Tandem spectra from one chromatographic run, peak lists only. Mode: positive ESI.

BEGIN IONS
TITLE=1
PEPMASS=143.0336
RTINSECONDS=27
68.9977 100
69.9971 3
70.0652 19
101.0238 5
112.0214 8
113.0292 40
114.0284 4
126.0369 6
END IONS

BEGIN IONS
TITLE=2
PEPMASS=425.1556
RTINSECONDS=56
132.0805 2
144.0808 5
146.0599 22
147.0629 2
159.0919 6
188.0705 100
189.0740 14
205.0969 24
206.0999 3
END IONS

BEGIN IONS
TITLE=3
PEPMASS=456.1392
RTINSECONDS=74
85.0290 4
127.0392 2
129.0546 100
130.0583 7
151.0374 4
185.0129 2
203.0226 3
219.0180 3
237.0289 4
247.0637 5
291.1095 4
313.0895 21
329.0552 5
331.0995 10
347.0651 10
431.1516 6
END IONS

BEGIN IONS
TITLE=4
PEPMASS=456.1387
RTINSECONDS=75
85.0290 4
101.0600 2
129.0543 100
130.0582 6
151.0358 4
203.0218 2
219.0171 4
237.0278 4
247.0650 5
291.1073 5
313.0892 19
329.0548 3
331.0996 10
347.0644 7
431.1535 7
END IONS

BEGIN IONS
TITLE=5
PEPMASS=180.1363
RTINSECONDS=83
84.0810 100
85.0837 11
86.0941 9
103.0546 8
120.0797 20
129.1004 5
133.0312 7
158.1181 24
162.0903 8
END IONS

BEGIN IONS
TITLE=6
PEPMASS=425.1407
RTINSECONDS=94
86.0984 6
110.0634 5
129.1031 8
137.0586 10
144.0793 12
156.0731 6
164.1064 6
173.0585 7
173.0939 9
212.1277 7
217.0964 5
230.1370 15
295.0697 5
336.1086 6
341.1529 9
378.1205 7
379.1190 6
425.1424 100
END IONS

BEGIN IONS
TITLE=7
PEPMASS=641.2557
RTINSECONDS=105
145.0281 3
177.0546 79
178.0581 9
248.1280 9
265.1545 100
266.1576 17
END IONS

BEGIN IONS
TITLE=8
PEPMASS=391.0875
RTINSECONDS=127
127.0390 7
129.0196 4
129.0989 4
133.0277 4
143.0332 100
144.0381 9
145.0375 5
177.0532 13
389.1735 13
END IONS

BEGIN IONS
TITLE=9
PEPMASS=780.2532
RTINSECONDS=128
131.0489 29
149.0603 14
162.0214 85
179.0474 64
224.0723 22
231.0655 13
245.0631 16
293.1017 46
308.0880 17
327.1012 68
328.1118 13
377.1023 39
381.1126 17
438.1336 14
456.1455 100
457.1458 23
600.1924 16
618.2024 22
END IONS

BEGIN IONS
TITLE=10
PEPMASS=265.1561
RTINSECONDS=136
117.0338 18
145.0280 80
146.0317 6
149.0604 15
177.0546 100
178.0586 6
END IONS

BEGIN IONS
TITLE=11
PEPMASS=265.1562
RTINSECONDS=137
89.0388 3
110.0717 2
117.0337 19
120.0806 5
145.0283 88
146.0318 9
149.0600 19
177.0544 100
178.0569 8
END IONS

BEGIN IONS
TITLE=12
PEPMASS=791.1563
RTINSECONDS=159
129.0532 22
173.0919 8
228.1348 10
329.0547 14
341.2169 7
347.0650 41
348.0679 7
353.0552 14
371.0665 18
389.0749 33
390.0812 7
399.0890 8
415.0648 100
416.0685 21
416.2504 9
417.0633 14
457.1011 15
499.1111 27
END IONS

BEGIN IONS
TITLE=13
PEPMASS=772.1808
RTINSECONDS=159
129.0544 15
231.0496 3
355.0996 8
377.1075 14
378.1113 2
399.0894 100
400.0932 13
END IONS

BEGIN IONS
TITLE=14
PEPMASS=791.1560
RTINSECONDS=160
129.0547 19
215.1388 6
329.0516 11
347.0632 26
348.0663 7
353.0545 9
371.0650 15
377.1060 6
389.0747 16
390.0753 5
415.0625 100
416.0658 18
416.2507 6
417.0674 10
457.1009 13
457.2437 5
499.1104 20
500.1129 6
END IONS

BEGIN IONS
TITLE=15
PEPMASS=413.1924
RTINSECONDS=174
110.0699 4
129.1030 2
133.0773 2
136.0768 2
163.0388 10
187.1233 15
188.1272 2
205.1331 6
206.1195 2
233.1261 6
251.1388 100
252.1414 18
413.1895 9
END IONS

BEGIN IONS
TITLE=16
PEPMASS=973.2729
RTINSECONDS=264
123.0439 8
231.0651 21
232.0684 3
255.0644 4
359.0911 2
363.0864 3
364.0938 3
365.1020 9
366.1052 2
377.1019 22
378.1058 5
487.1388 100
488.1418 30
489.1443 6
END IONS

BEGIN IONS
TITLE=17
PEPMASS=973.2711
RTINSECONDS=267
123.0443 10
231.0650 22
232.0721 3
243.0647 4
255.0647 4
363.0864 8
364.0889 5
365.1026 11
375.0858 3
377.1021 26
378.1068 6
483.1147 3
485.1227 5
487.1386 100
488.1413 30
489.1461 7
861.2197 4
971.2532 4
END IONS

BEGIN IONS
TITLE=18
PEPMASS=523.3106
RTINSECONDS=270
109.0279 3
127.0386 6
137.0230 16
145.0497 3
159.0279 4
163.0391 20
164.0426 3
177.1644 2
255.0651 9
273.0750 100
274.0790 18
275.0810 3
END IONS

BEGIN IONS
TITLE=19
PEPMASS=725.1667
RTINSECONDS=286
123.0441 37
231.0653 100
243.0651 39
255.0639 18
363.0867 33
375.0865 32
485.1242 15
495.1062 31
496.1150 26
497.1207 30
509.1248 26
605.1429 21
606.1517 20
607.1586 22
615.1291 95
616.1321 39
619.1613 45
725.1664 20
END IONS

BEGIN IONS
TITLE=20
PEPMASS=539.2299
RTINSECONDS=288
137.0602 33
138.0657 4
185.0405 4
205.0851 3
213.0901 2
230.0904 14
231.0982 5
261.1128 3
309.1122 2
329.0844 15
330.0856 4
367.1547 6
368.1610 3
393.1552 6
435.1662 5
475.1961 11
477.1726 4
537.1951 100
END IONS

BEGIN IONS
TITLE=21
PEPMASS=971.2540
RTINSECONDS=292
123.0423 37
231.0636 54
243.0648 46
255.0642 25
361.0703 28
363.0858 59
365.1016 84
375.0858 100
376.0897 28
377.1006 69
483.1089 25
485.1223 82
486.1269 24
487.1385 66
509.1228 27
605.1446 33
619.1594 47
971.2484 47
END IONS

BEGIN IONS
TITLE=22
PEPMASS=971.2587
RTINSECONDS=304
123.0438 28
231.0640 59
243.0661 58
244.0710 19
363.0872 49
365.1036 57
375.0856 100
377.1024 51
473.1237 22
483.1096 30
485.1231 92
486.1281 24
487.1381 54
509.1218 19
605.1459 34
619.1641 39
861.2242 22
971.2543 46
END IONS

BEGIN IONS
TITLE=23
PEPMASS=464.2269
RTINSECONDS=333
131.0482 4
133.0649 11
137.0590 100
138.0604 11
145.0664 10
151.0765 13
163.0748 22
171.0748 5
175.0734 6
187.0740 5
189.0915 8
195.1766 4
203.1089 10
263.1019 6
295.1336 4
327.1582 7
368.0932 4
401.1257 3
END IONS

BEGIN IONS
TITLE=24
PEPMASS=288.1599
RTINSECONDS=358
86.0944 6
135.0444 100
136.0461 8
138.0935 26
201.0568 11
288.1609 37
END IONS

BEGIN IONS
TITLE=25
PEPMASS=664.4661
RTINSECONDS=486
167.1385 8
365.1062 20
525.4203 37
526.4241 9
622.0233 88
623.0228 13
662.4420 9
664.4672 100
END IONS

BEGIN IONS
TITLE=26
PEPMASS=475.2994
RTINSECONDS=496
147.1181 4
251.0472 100
252.0483 15
307.1091 94
308.1149 15
363.1714 87
364.1750 29
419.2339 9
END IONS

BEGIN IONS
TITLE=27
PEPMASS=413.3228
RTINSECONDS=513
135.1180 2
137.0596 10
138.0595 2
177.0931 6
413.3226 100
END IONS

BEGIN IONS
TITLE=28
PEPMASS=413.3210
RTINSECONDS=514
137.0606 17
177.0932 8
236.9997 5
413.3241 100
END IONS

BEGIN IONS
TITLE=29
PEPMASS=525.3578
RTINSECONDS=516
173.1362 4
185.1339 5
209.1329 4
223.1484 4
225.1640 7
265.1937 4
309.2202 15
310.2257 5
349.2517 4
369.2396 4
465.3375 4
522.5988 100
523.5984 54
END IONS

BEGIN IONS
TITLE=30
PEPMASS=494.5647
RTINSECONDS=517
203.0538 5
494.5653 100
END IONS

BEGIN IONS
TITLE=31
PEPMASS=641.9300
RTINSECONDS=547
175.1314 10
447.2883 12
641.9377 100
END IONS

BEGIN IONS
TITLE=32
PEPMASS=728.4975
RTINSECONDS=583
109.1012 5
183.0448 7
186.1248 5
231.0675 5
270.9309 5
339.2933 5
363.0821 6
365.1052 19
366.1075 5
447.2906 8
589.5098 5
599.5031 16
600.5041 11
601.5188 36
602.5296 9
603.5367 16
725.5005 11
728.4975 100
END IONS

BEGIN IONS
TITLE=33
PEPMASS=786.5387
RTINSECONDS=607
117.0900 5
124.9987 2
175.1361 4
184.0735 72
185.0713 3
186.1271 3
233.1699 2
365.1018 5
389.2551 5
447.2937 5
505.3305 4
506.3357 2
563.3837 5
621.4053 4
679.4631 3
737.5059 2
784.5729 2
786.5381 100
END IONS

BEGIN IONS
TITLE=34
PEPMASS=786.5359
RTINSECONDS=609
117.0917 4
175.1330 3
184.0738 83
186.1236 4
203.0526 3
331.2026 2
365.1033 6
389.2502 6
447.2907 5
505.3357 5
563.3860 4
601.5214 2
603.5312 4
621.4211 5
679.4609 3
680.4581 3
737.5026 3
786.5391 100
END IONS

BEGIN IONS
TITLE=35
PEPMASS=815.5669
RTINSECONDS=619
117.0901 4
157.1035 3
175.1305 3
184.0727 8
186.1245 4
331.2085 3
365.1070 3
389.2467 4
447.2943 5
448.3007 3
505.3373 6
506.3365 3
563.3759 8
621.4146 7
675.6252 7
679.4571 4
737.5042 5
815.5577 100
END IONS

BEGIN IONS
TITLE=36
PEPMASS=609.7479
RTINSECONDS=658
203.0531 9
310.3068 5
331.2115 5
467.3043 9
505.3376 8
563.3701 8
609.7460 100
END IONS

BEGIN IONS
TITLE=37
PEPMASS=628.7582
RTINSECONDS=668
175.1301 6
365.1040 11
380.2506 8
389.2452 4
438.2865 4
445.2794 4
447.2911 8
448.2982 5
467.3053 4
467.8093 4
496.3292 4
496.8288 5
506.3385 4
563.3728 6
621.4141 8
627.1816 4
628.7583 100
END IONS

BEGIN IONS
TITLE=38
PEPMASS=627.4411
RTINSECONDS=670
117.0902 16
175.1337 19
365.1097 11
380.2447 12
389.2455 15
409.2668 13
447.2924 27
467.3167 14
496.3250 13
503.3230 14
505.3406 26
525.3513 18
542.0109 22
554.3722 13
563.3843 20
621.4108 29
624.0334 100
625.0419 18
END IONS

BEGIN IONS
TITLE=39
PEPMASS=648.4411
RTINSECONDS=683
117.0932 3
157.1228 3
186.1224 3
365.1133 4
371.2363 3
389.2484 10
409.2584 7
438.2857 6
438.7922 4
447.2892 5
467.3058 5
496.3259 4
505.3320 5
563.3766 5
621.4175 5
648.4389 100
END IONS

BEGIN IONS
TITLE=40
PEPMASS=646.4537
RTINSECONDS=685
117.0935 45
175.1335 36
380.7414 43
389.2488 100
409.2668 74
438.2910 37
447.2877 95
448.2908 54
467.3067 63
487.3142 47
496.3305 58
496.8208 54
505.3324 64
554.3736 41
563.3762 88
564.3724 45
621.4175 77
622.4210 48
END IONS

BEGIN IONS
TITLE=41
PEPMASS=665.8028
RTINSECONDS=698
175.1333 80
203.0528 56
351.2253 52
365.1046 100
379.2484 60
423.7635 64
438.2890 69
438.7964 51
447.2854 51
475.2853 74
496.8310 72
505.3372 78
533.3214 50
563.3960 50
621.4135 74
END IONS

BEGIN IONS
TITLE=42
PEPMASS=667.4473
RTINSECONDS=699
117.0937 4
175.1324 4
313.1907 4
380.2452 4
394.2425 4
409.2602 3
409.7670 4
438.2854 6
447.2942 6
452.2872 3
467.3024 4
505.3276 4
539.3406 5
563.3638 7
591.3738 4
621.4210 8
646.4324 3
667.4505 100
END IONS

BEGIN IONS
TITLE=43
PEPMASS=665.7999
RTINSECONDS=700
117.0921 73
157.0996 50
380.2429 79
390.2563 46
438.2939 85
447.2948 100
475.2916 40
496.3284 54
505.3306 51
533.3226 54
554.3696 63
563.3799 53
591.3666 50
621.4322 73
648.4376 42
663.4797 45
END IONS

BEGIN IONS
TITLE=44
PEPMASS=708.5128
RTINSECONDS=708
365.1061 2
439.2038 9
440.2071 3
495.2661 72
496.2673 17
497.2736 5
551.3271 96
552.3336 33
553.3370 8
554.3369 3
607.2807 2
607.3909 100
608.3958 48
609.3968 9
663.3439 3
663.4525 97
664.4583 46
665.4599 13
END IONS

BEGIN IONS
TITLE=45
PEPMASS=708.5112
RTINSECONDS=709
365.1071 3
439.2053 14
440.2089 4
495.2653 75
496.2699 25
497.2711 4
551.3290 100
552.3328 41
553.3356 8
607.3918 100
608.3954 37
609.4011 9
663.4553 76
664.4572 39
665.4647 6
END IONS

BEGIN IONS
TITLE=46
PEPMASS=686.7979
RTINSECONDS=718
117.0943 4
389.2552 6
409.2655 9
417.2450 4
423.2688 4
447.2937 5
467.2963 5
467.8036 7
496.3358 4
525.3494 5
559.5291 5
563.3797 6
591.3764 4
621.4171 7
670.7885 4
679.4376 5
686.7974 100
END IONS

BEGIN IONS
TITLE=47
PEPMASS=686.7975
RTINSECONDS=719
331.2122 4
351.2226 5
380.2520 8
389.2465 8
400.2662 4
409.2679 4
409.7743 5
438.2929 9
447.2888 5
467.3047 7
496.3432 5
505.3282 6
525.3439 5
563.3679 5
621.4121 6
671.1337 4
679.4592 7
686.7988 100
END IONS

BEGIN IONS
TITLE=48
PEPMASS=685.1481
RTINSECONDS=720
157.1217 45
175.1320 47
186.1215 52
331.2112 43
380.2437 66
389.2459 56
409.2672 58
409.7680 39
438.2809 49
447.2977 100
467.3018 54
496.3303 51
505.3359 100
563.3698 70
671.1224 52
679.4481 47
683.3686 55
683.4164 44
END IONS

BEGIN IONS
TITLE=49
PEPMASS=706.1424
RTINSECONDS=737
157.1232 5
203.0495 5
365.1049 11
371.7429 5
409.2619 8
438.2841 10
447.2914 10
495.2620 7
496.3420 6
525.3463 6
554.8782 5
621.4275 5
663.4503 6
679.4608 7
690.1280 6
706.1483 100
END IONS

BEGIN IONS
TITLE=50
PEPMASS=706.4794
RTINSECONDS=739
117.0895 7
365.1085 13
380.2413 7
409.2690 9
409.7601 9
438.2892 8
467.3104 8
467.8204 5
495.2619 7
525.3525 5
563.3779 8
607.3901 4
663.4515 5
679.4601 8
706.4789 100
END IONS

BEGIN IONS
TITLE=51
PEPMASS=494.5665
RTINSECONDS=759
491.2928 3
494.5653 100
END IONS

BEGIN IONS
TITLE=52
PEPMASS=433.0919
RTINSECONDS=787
90.9774 5
104.9928 3
158.9631 6
184.8931 3
185.0418 18
203.0522 52
226.9507 4
365.1063 100
366.1068 16
367.1142 3
END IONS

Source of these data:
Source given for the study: food metagenome
Acquired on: maXis
Material: Frederick (purple) passion fruit
Method: dilution 1x
Project: GFOP - subsets - Qemistree
